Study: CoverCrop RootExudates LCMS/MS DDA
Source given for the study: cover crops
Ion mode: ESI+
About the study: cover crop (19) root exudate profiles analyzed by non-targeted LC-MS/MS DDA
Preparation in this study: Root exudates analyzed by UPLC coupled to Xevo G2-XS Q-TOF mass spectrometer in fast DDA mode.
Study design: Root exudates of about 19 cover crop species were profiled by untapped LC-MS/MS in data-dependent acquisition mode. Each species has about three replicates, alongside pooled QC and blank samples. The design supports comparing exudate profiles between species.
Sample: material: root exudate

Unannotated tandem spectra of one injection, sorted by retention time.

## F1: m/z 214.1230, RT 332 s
84.968 (9), 105.032 (10), 109.002 (12), 110.977 (7), 111.044 (10),
131.929 (12), 141.076 (7), 154.070 (12), 155.079 (7), 157.089 (18),
170.094 (24), 171.097 (14), 171.105 (11), 198.129 (100), 199.132 (17),
199.140 (18), 200.125 (10), 200.145 (12)

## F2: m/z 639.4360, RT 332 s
130.053 (32), 245.221 (39), 271.088 (34), 324.764 (28), 366.731 (25),
380.813 (55), 397.284 (21), 416.138 (20), 452.297 (23), 468.345 (43),
495.881 (33), 510.890 (32), 566.923 (56), 567.414 (72), 600.749 (39),
630.436 (20), 630.457 (32), 639.443 (100)

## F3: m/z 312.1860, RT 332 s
100.111 (12), 100.116 (12), 110.095 (32), 138.088 (15), 138.096 (26),
151.038 (100), 156.108 (12), 170.118 (18), 191.077 (13), 199.069 (19),
217.126 (12), 237.124 (15), 255.067 (11), 257.083 (51), 257.099 (12),
269.084 (14), 294.242 (18), 298.045 (11)

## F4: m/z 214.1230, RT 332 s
90.902 (13), 95.088 (10), 139.043 (10), 157.086 (16), 157.095 (10),
158.094 (16), 159.082 (16), 169.085 (12), 170.093 (17), 171.106 (100),
172.058 (8), 184.114 (14), 185.122 (12), 198.123 (79), 198.135 (27),
199.048 (10), 199.130 (20), 199.138 (61)

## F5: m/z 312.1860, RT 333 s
65.037 (14), 95.088 (37), 100.115 (13), 109.112 (13), 136.042 (16),
146.112 (11), 151.039 (100), 151.049 (14), 151.112 (14), 199.077 (20),
200.075 (11), 223.153 (13), 231.159 (16), 257.082 (94), 258.202 (11),
267.146 (12), 270.054 (16), 294.188 (14)

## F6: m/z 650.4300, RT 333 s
114.089 (30), 129.062 (24), 363.079 (25), 464.838 (27), 465.826 (27),
471.820 (23), 516.269 (33), 521.376 (89), 521.853 (25), 521.878 (23),
577.916 (66), 578.405 (100), 612.712 (40), 641.449 (98), 641.943 (30),
641.973 (39), 642.208 (32), 642.885 (25)

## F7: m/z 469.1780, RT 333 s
91.059 (28), 99.045 (30), 114.090 (88), 119.086 (44), 125.097 (55),
175.043 (40), 185.106 (56), 196.179 (28), 207.065 (30), 225.068 (51),
225.080 (50), 227.176 (49), 267.121 (36), 321.094 (31), 324.259 (29),
351.216 (33), 412.059 (100), 435.254 (43)

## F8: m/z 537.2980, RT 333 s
186.065 (24), 207.058 (19), 250.126 (22), 265.098 (61), 265.108 (100),
266.105 (31), 277.107 (20), 311.129 (23), 371.344 (27), 381.158 (46),
395.148 (19), 474.397 (28), 475.170 (28), 475.286 (21), 479.138 (32),
479.156 (19), 494.236 (29), 498.918 (25)

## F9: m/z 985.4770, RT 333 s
163.053 (7), 163.064 (6), 371.204 (9), 466.310 (14), 483.309 (100),
484.304 (7), 484.323 (21), 485.322 (8), 501.324 (21), 641.321 (8),
647.392 (11), 659.337 (11), 659.356 (10), 677.381 (11), 698.334 (8),
899.606 (16), 959.743 (8), 985.467 (24)

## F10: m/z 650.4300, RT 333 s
166.094 (22), 228.168 (14), 353.132 (13), 358.274 (14), 369.232 (18),
464.832 (16), 468.138 (13), 491.816 (13), 521.362 (39), 521.878 (18),
564.491 (17), 568.890 (16), 577.904 (29), 586.931 (13), 632.337 (14),
641.435 (21), 641.460 (30), 650.428 (100)

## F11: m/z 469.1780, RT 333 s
114.091 (29), 139.049 (36), 157.051 (35), 171.101 (29), 197.102 (25),
211.155 (28), 225.073 (100), 225.085 (60), 245.142 (54), 269.227 (47),
322.106 (27), 331.109 (26), 344.020 (26), 365.280 (43), 387.178 (31),
409.191 (70), 435.257 (28), 451.164 (36)

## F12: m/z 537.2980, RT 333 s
86.062 (18), 114.089 (16), 138.097 (21), 149.021 (15), 168.071 (16),
205.090 (22), 207.071 (21), 213.206 (19), 220.089 (15), 239.141 (26),
265.110 (100), 265.127 (38), 267.127 (19), 282.184 (17), 339.233 (32),
415.902 (22), 421.098 (18), 520.283 (16)

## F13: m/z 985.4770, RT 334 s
71.039 (10), 147.081 (13), 235.183 (11), 483.312 (100), 484.320 (29),
501.324 (24), 502.316 (16), 507.170 (9), 641.308 (10), 641.341 (18),
642.337 (10), 659.339 (15), 664.369 (14), 678.380 (13), 732.329 (9),
785.345 (9), 840.421 (9), 904.782 (11)

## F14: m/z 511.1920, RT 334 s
109.036 (66), 149.019 (55), 173.135 (56), 186.998 (65), 207.062 (87),
207.075 (100), 229.054 (68), 259.132 (57), 287.061 (55), 308.152 (74),
339.142 (68), 357.287 (60), 369.979 (71), 433.265 (61), 448.685 (60),
459.983 (83), 473.579 (78), 491.166 (92)

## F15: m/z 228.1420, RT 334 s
184.122 (4), 185.116 (4), 198.128 (11), 199.136 (100), 200.139 (11),
212.143 (9), 213.154 (7)

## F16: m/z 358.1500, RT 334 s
133.099 (3), 179.089 (4), 194.082 (4), 203.144 (4), 207.160 (5),
229.073 (3), 242.172 (3), 256.076 (4), 258.092 (13), 259.091 (4),
273.186 (4), 276.101 (100), 276.115 (24), 277.094 (4), 277.111 (10),
289.104 (4), 320.196 (5), 323.115 (3)

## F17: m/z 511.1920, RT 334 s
111.081 (34), 114.096 (61), 149.025 (37), 220.959 (40), 228.168 (35),
229.055 (100), 231.144 (34), 303.109 (42), 343.081 (43), 380.251 (67),
381.298 (35), 394.218 (40), 410.149 (63), 414.313 (74), 425.215 (52),
481.109 (52), 490.679 (47), 491.173 (49)

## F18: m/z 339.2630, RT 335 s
81.073 (3), 83.093 (9), 107.085 (4), 121.100 (6), 123.047 (3),
123.098 (5), 135.116 (4), 145.099 (7), 158.124 (4), 194.203 (4),
222.186 (100), 223.173 (3), 239.217 (3), 240.199 (30), 251.123 (6),
257.140 (6), 257.214 (7), 293.177 (16)

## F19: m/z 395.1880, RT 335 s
87.049 (46), 89.058 (60), 89.064 (55), 133.095 (79), 149.024 (100),
188.108 (49), 233.071 (51), 251.136 (95), 254.124 (85), 256.222 (64),
261.134 (51), 266.181 (64), 292.125 (48), 306.169 (45), 307.202 (51),
314.138 (48), 327.168 (56), 350.210 (45)

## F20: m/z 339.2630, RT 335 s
81.077 (10), 122.108 (21), 123.086 (11), 147.087 (17), 179.106 (11),
194.189 (14), 222.183 (100), 222.194 (83), 223.188 (29), 239.210 (16),
240.187 (12), 240.199 (60), 251.117 (11), 251.128 (24), 257.220 (46),
275.233 (13), 279.131 (17), 293.174 (13)

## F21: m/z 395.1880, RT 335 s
89.062 (32), 119.092 (28), 149.025 (56), 185.116 (32), 196.180 (31),
229.125 (29), 270.163 (100), 276.155 (34), 277.121 (29), 288.120 (46),
294.718 (26), 314.180 (25), 349.179 (25), 349.191 (51), 351.121 (29),
373.194 (28), 373.225 (30), 393.212 (61)

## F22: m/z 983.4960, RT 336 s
185.049 (6), 383.175 (4), 451.251 (5), 481.293 (6), 507.139 (5),
581.193 (3), 677.258 (6), 677.329 (4), 738.218 (4), 742.365 (5),
757.511 (6), 766.290 (5), 783.851 (5), 787.314 (4), 791.195 (4),
869.521 (4), 965.471 (12), 983.509 (100)

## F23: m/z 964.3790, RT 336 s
806.276 (1), 946.289 (1), 964.372 (100)

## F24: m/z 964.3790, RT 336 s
233.156 (1), 301.105 (1), 412.128 (1), 697.387 (1), 713.775 (1),
878.652 (1), 933.907 (1), 964.372 (100)

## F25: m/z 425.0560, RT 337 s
107.095 (20), 119.086 (17), 133.096 (15), 149.016 (32), 193.048 (70),
193.056 (55), 230.100 (18), 233.041 (21), 237.073 (52), 237.084 (44),
238.075 (14), 238.085 (17), 240.094 (20), 265.166 (26), 277.074 (100),
299.209 (13), 306.145 (15), 343.203 (14)

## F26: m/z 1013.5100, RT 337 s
434.282 (69), 480.158 (75), 493.203 (60), 559.376 (48), 574.112 (71),
588.205 (48), 622.918 (46), 629.495 (50), 737.743 (67), 741.567 (100),
810.760 (50), 852.669 (54), 877.188 (52), 917.245 (56), 995.862 (48),
997.449 (52), 1004.529 (56), 1005.012 (50)

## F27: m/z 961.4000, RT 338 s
238.100 (20), 269.100 (21), 270.090 (20), 516.229 (46), 517.241 (25),
561.258 (45), 562.265 (53), 563.259 (32), 592.247 (24), 679.313 (21),
724.303 (39), 725.326 (24), 779.364 (24), 781.334 (27), 798.350 (33),
799.318 (32), 799.349 (100), 961.392 (94)

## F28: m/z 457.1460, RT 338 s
149.023 (50), 150.022 (5), 167.031 (4), 189.054 (21), 196.180 (7),
207.065 (100), 210.079 (5), 210.146 (5), 247.087 (4), 253.060 (4),
265.106 (94), 266.103 (5), 277.064 (4), 277.087 (9), 375.159 (4),
439.317 (5), 440.166 (5), 440.225 (7)

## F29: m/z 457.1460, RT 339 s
121.027 (4), 149.024 (33), 157.051 (6), 189.063 (7), 207.058 (17),
207.066 (29), 207.075 (23), 208.067 (5), 215.173 (4), 254.103 (10),
264.143 (5), 265.107 (100), 265.844 (4), 266.113 (5), 268.732 (5),
366.132 (5), 423.335 (5), 439.155 (4)

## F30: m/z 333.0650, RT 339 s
105.037 (12), 105.073 (13), 114.097 (12), 138.003 (9), 149.023 (50),
152.147 (11), 161.059 (100), 161.066 (33), 179.146 (10), 189.057 (10),
205.964 (10), 207.063 (16), 221.007 (12), 229.084 (11), 247.057 (42),
247.099 (11), 251.006 (11), 257.047 (10)

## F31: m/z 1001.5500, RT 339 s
305.091 (23), 439.322 (54), 439.364 (100), 440.335 (20), 457.362 (24),
518.397 (17), 518.424 (19), 615.362 (37), 659.747 (18), 675.394 (21),
676.411 (22), 693.435 (86), 694.436 (48), 837.451 (27), 856.490 (44),
954.458 (18), 983.498 (31), 1001.561 (24)

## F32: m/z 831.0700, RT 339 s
331.092 (3), 376.238 (3), 385.175 (3), 523.235 (4), 535.099 (4),
551.861 (3), 598.438 (4), 651.305 (3), 656.816 (3), 673.825 (2),
687.339 (3), 705.338 (5), 707.009 (2), 717.870 (4), 762.152 (3),
806.723 (3), 828.578 (6), 831.070 (100)

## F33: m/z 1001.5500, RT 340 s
228.164 (23), 363.205 (18), 439.369 (27), 457.373 (28), 465.312 (28),
499.380 (27), 517.412 (17), 616.353 (33), 633.419 (23), 675.390 (100),
676.385 (30), 687.234 (19), 693.436 (36), 694.423 (52), 828.568 (29),
838.429 (30), 983.504 (49), 984.510 (46)

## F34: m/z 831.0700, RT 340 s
291.103 (5), 307.078 (6), 325.159 (5), 386.224 (5), 463.210 (5),
517.522 (7), 560.657 (7), 573.132 (6), 619.295 (5), 620.448 (5),
671.820 (5), 705.349 (9), 709.566 (6), 753.643 (6), 798.046 (6),
814.460 (6), 814.578 (5), 831.076 (100)

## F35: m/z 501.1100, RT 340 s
160.996 (38), 207.066 (61), 219.027 (46), 265.106 (78), 269.039 (100),
269.049 (26), 317.213 (39), 327.090 (57), 332.239 (29), 381.285 (45),
395.309 (29), 425.084 (59), 426.079 (32), 426.099 (38), 438.190 (30),
441.256 (30), 443.097 (28), 473.230 (29)

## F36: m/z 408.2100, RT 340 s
86.064 (7), 89.061 (12), 99.045 (9), 109.070 (8), 131.084 (10),
149.025 (13), 149.102 (10), 199.110 (14), 227.207 (9), 240.194 (9),
242.158 (27), 265.111 (7), 270.152 (100), 271.151 (10), 276.083 (8),
303.100 (8), 308.108 (7), 348.229 (8)

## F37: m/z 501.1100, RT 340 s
114.093 (39), 149.028 (38), 204.170 (29), 207.066 (52), 210.146 (27),
265.105 (80), 269.034 (50), 269.046 (63), 270.049 (31), 333.172 (24),
339.123 (33), 389.817 (34), 420.161 (40), 425.080 (100), 439.177 (33),
444.107 (47), 445.140 (26), 483.286 (25)

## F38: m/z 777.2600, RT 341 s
376.671 (3), 419.067 (100), 420.070 (20), 420.092 (7), 437.095 (4),
495.121 (88), 496.123 (13), 496.140 (4), 598.944 (5), 731.148 (4),
759.256 (7), 760.249 (4), 777.268 (70)

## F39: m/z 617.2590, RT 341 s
171.105 (29), 246.071 (23), 313.197 (18), 318.068 (49), 327.122 (27),
337.264 (19), 341.282 (25), 375.778 (18), 429.176 (100), 430.176 (58),
434.273 (19), 458.785 (19), 464.180 (20), 520.997 (22), 558.109 (21),
576.245 (24), 582.402 (21), 600.180 (28)

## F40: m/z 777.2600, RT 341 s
342.061 (8), 353.686 (4), 419.066 (100), 420.073 (17), 437.087 (5),
473.135 (5), 495.118 (65), 496.112 (10), 496.130 (28), 496.160 (5),
496.225 (10), 549.297 (4), 663.177 (7), 695.597 (9), 734.254 (6),
759.252 (6), 759.284 (14), 777.267 (93)

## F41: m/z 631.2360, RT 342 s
149.025 (9), 189.167 (14), 207.060 (9), 222.096 (8), 255.185 (8),
327.116 (79), 327.130 (100), 328.122 (12), 362.030 (9), 397.307 (10),
413.142 (8), 447.156 (11), 549.286 (10), 563.634 (8), 572.868 (8),
607.488 (19), 613.270 (12), 631.243 (30)

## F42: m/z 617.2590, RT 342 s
105.079 (23), 152.050 (14), 158.091 (21), 195.110 (14), 229.055 (17),
275.060 (13), 293.065 (15), 296.158 (14), 318.053 (21), 322.112 (16),
327.123 (31), 408.805 (37), 429.173 (100), 467.185 (31), 479.361 (21),
490.273 (24), 536.429 (15), 546.840 (14)

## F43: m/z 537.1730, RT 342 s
149.021 (22), 149.030 (15), 151.043 (8), 207.064 (24), 207.072 (13),
219.130 (10), 265.108 (100), 273.094 (21), 273.107 (15), 291.154 (9),
363.141 (11), 392.195 (10), 393.171 (9), 421.112 (16), 458.237 (14),
479.160 (14), 480.223 (13), 480.730 (10)

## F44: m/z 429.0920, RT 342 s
149.023 (41), 193.050 (100), 194.055 (10), 207.071 (3), 237.076 (38),
238.080 (4)

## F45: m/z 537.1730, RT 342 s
149.022 (23), 149.030 (13), 207.069 (25), 251.094 (9), 255.083 (13),
265.108 (100), 266.111 (19), 273.095 (22), 274.103 (29), 331.131 (9),
331.143 (8), 363.142 (9), 380.663 (12), 458.238 (14), 459.798 (11),
480.223 (9), 519.164 (12), 528.357 (8)

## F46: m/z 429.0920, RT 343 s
128.073 (4), 149.022 (25), 149.030 (17), 150.031 (5), 193.049 (100),
194.054 (7), 207.069 (3), 227.176 (3), 237.077 (54), 238.077 (5),
254.102 (3), 355.079 (3)

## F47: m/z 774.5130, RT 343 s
84.044 (1), 223.110 (1), 317.033 (1), 392.180 (2), 419.059 (7),
419.077 (6), 495.113 (7), 495.133 (3), 501.142 (2), 510.763 (1),
511.748 (1), 642.711 (1), 718.490 (1), 730.339 (1), 757.225 (2),
757.265 (1), 758.245 (1), 774.524 (100)

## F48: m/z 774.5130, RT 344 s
265.107 (3), 410.170 (1), 415.264 (2), 419.066 (7), 419.087 (1),
472.223 (1), 495.114 (6), 495.135 (2), 496.127 (2), 554.167 (1),
559.125 (1), 693.956 (1), 702.339 (1), 710.019 (1), 757.251 (2),
757.782 (1), 758.241 (1), 774.522 (100)

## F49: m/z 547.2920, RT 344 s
100.052 (33), 244.117 (28), 248.133 (100), 253.151 (32), 253.167 (50),
261.108 (28), 265.112 (41), 266.147 (28), 276.138 (30), 295.168 (52),
357.183 (33), 364.217 (33), 380.796 (27), 406.230 (89), 427.090 (37),
434.222 (38), 442.203 (43), 529.289 (51)

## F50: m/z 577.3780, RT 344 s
100.120 (41), 133.087 (24), 149.025 (42), 207.069 (100), 228.053 (35),
265.128 (28), 283.189 (24), 326.185 (29), 351.164 (39), 376.280 (24),
382.060 (30), 386.181 (43), 402.734 (24), 424.155 (32), 463.687 (23),
476.030 (28), 494.138 (26), 528.055 (23)

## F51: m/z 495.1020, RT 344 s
146.094 (27), 149.020 (22), 188.085 (45), 197.074 (23), 207.064 (32),
231.081 (43), 232.070 (100), 263.030 (25), 265.103 (46), 293.052 (25),
298.068 (23), 307.147 (33), 329.067 (53), 348.246 (28), 379.230 (31),
389.284 (34), 460.142 (23), 478.206 (33)

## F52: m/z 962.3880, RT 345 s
564.231 (3), 564.251 (7), 592.239 (41), 593.247 (4), 609.277 (7),
782.318 (9), 782.340 (4), 800.329 (100), 801.330 (43), 942.970 (4)

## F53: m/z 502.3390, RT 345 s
100.113 (26), 114.091 (100), 114.096 (33), 149.027 (27), 210.146 (43),
213.200 (33), 228.163 (27), 261.206 (28), 265.117 (38), 270.048 (50),
276.728 (37), 279.096 (29), 324.764 (31), 358.284 (38), 388.259 (34),
421.250 (34), 423.264 (29), 435.352 (29)

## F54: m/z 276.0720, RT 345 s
81.076 (10), 103.060 (8), 106.008 (10), 115.055 (12), 128.066 (17),
145.102 (12), 154.062 (16), 154.071 (9), 165.094 (7), 174.100 (16),
203.084 (25), 232.110 (88), 232.122 (41), 232.142 (9), 233.122 (11),
248.110 (100), 249.111 (23), 260.145 (8)

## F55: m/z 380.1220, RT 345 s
252.066 (92), 253.066 (6), 253.080 (4), 280.061 (100), 281.065 (16)

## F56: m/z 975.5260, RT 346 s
147.070 (12), 166.135 (11), 309.128 (13), 366.292 (11), 418.325 (14),
419.328 (17), 437.319 (16), 437.340 (19), 437.365 (24), 454.345 (15),
455.346 (100), 455.369 (32), 456.355 (34), 472.359 (10), 473.373 (11),
491.374 (27), 613.373 (15), 950.628 (18)

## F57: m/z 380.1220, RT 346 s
149.025 (7), 224.071 (3), 252.066 (87), 253.069 (12), 280.061 (100),
281.066 (13), 298.082 (5)

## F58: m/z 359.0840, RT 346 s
91.050 (20), 114.089 (18), 147.119 (22), 220.991 (57), 253.112 (20),
255.065 (23), 261.020 (19), 271.102 (19), 278.115 (20), 279.199 (55),
280.064 (19), 298.082 (84), 315.079 (25), 325.070 (30), 326.073 (35),
329.068 (100), 330.077 (67), 343.084 (39)

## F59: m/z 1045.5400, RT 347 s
322.279 (13), 381.314 (7), 421.338 (28), 421.354 (18), 421.370 (10),
439.355 (100), 440.365 (17), 457.355 (8), 457.381 (8), 525.350 (17),
525.371 (22), 543.367 (32), 544.374 (12), 597.379 (39), 615.407 (14),
708.435 (7), 899.461 (9), 900.460 (12)

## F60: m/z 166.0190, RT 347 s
65.039 (10), 77.037 (12), 78.045 (7), 79.052 (6), 83.930 (8),
84.956 (18), 84.963 (100), 93.035 (5), 96.020 (8), 103.053 (6),
106.063 (5), 107.061 (5), 117.051 (5), 121.030 (6), 124.089 (10),
125.068 (9), 139.059 (7), 140.058 (6)

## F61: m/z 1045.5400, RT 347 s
141.020 (5), 163.061 (6), 421.346 (22), 439.360 (100), 440.358 (21),
457.365 (6), 458.373 (5), 525.358 (7), 543.361 (7), 543.385 (6),
597.375 (16), 597.395 (8), 598.390 (6), 615.395 (12), 701.401 (6),
707.441 (6), 899.496 (8), 1045.549 (5)

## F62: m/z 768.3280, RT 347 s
269.093 (100), 270.101 (14), 341.253 (4), 398.142 (6), 398.156 (8),
416.162 (5), 421.147 (4), 425.219 (10), 504.190 (7), 515.229 (32),
516.238 (10), 522.198 (5), 532.262 (3), 542.237 (4), 560.253 (30),
561.246 (5), 561.266 (7), 750.552 (6)

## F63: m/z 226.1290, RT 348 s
113.113 (9), 115.061 (13), 143.070 (11), 151.037 (8), 158.882 (8),
169.098 (8), 171.108 (12), 179.086 (9), 183.107 (14), 184.050 (23),
184.115 (14), 185.138 (17), 196.114 (42), 197.124 (9), 198.031 (14),
210.131 (100), 211.138 (76), 212.047 (36)

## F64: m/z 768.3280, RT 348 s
202.084 (8), 251.088 (8), 269.091 (100), 270.097 (12), 398.151 (15),
416.163 (5), 416.175 (7), 421.146 (6), 425.197 (5), 425.221 (11),
515.232 (45), 516.230 (15), 560.252 (36), 659.808 (6), 724.278 (10),
747.064 (13), 751.323 (5), 768.338 (30)

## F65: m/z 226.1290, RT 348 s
97.965 (7), 128.061 (7), 142.044 (14), 142.075 (8), 159.123 (7),
182.103 (13), 184.054 (9), 184.118 (15), 185.119 (10), 194.100 (7),
196.116 (100), 197.123 (17), 199.144 (12), 210.129 (79), 211.142 (36),
212.047 (33), 212.058 (9), 212.139 (8)

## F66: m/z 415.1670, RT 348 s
94.066 (10), 111.080 (13), 114.091 (13), 125.098 (13), 168.180 (18),
195.140 (13), 227.056 (13), 283.113 (100), 283.134 (26), 313.120 (11),
315.166 (11), 324.195 (12), 333.158 (12), 343.138 (88), 359.129 (51),
375.215 (24), 386.061 (11), 397.313 (11)

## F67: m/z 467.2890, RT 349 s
266.247 (38), 267.252 (6), 284.258 (100), 285.265 (14)

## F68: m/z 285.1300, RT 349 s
91.059 (28), 100.114 (24), 109.064 (13), 109.104 (13), 115.055 (12),
134.945 (17), 141.065 (13), 149.136 (12), 166.079 (12), 171.109 (18),
201.090 (14), 214.069 (21), 242.055 (100), 243.070 (29), 244.131 (12),
245.114 (13), 256.068 (14), 270.059 (24)

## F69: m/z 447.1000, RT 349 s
114.091 (54), 149.024 (34), 193.052 (77), 193.123 (23), 207.069 (33),
215.093 (49), 233.039 (65), 233.050 (33), 239.226 (23), 241.073 (56),
247.055 (40), 247.067 (38), 251.089 (100), 345.073 (23), 389.081 (26),
407.146 (32), 407.221 (25), 440.902 (29)

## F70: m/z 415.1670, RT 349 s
113.073 (25), 114.094 (38), 151.043 (58), 151.121 (25), 178.929 (29),
180.931 (27), 210.157 (33), 225.075 (23), 231.095 (27), 276.728 (23),
277.130 (23), 283.124 (71), 284.117 (26), 313.126 (37), 334.838 (25),
343.133 (100), 343.150 (34), 375.222 (80)

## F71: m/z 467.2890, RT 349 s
266.249 (45), 267.251 (4), 284.258 (100), 285.263 (15), 449.307 (4)

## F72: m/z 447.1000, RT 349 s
114.091 (15), 115.042 (14), 149.022 (38), 149.032 (30), 189.058 (17),
193.058 (21), 201.088 (13), 233.044 (33), 237.074 (40), 241.078 (24),
247.068 (19), 251.096 (100), 322.263 (26), 335.235 (14), 343.093 (13),
389.081 (21), 401.193 (17), 403.209 (18)

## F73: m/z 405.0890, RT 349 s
149.024 (16), 207.066 (37), 208.067 (5), 229.046 (4), 265.108 (100),
266.110 (8), 347.068 (3), 347.085 (4)

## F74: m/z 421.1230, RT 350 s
99.010 (7), 114.092 (6), 130.093 (7), 149.023 (100), 157.051 (6),
157.058 (6), 189.054 (100), 189.063 (26), 191.082 (7), 207.065 (94),
234.169 (8), 247.098 (85), 248.095 (7), 277.070 (85), 277.092 (7),
278.081 (18), 335.116 (20), 375.226 (6)
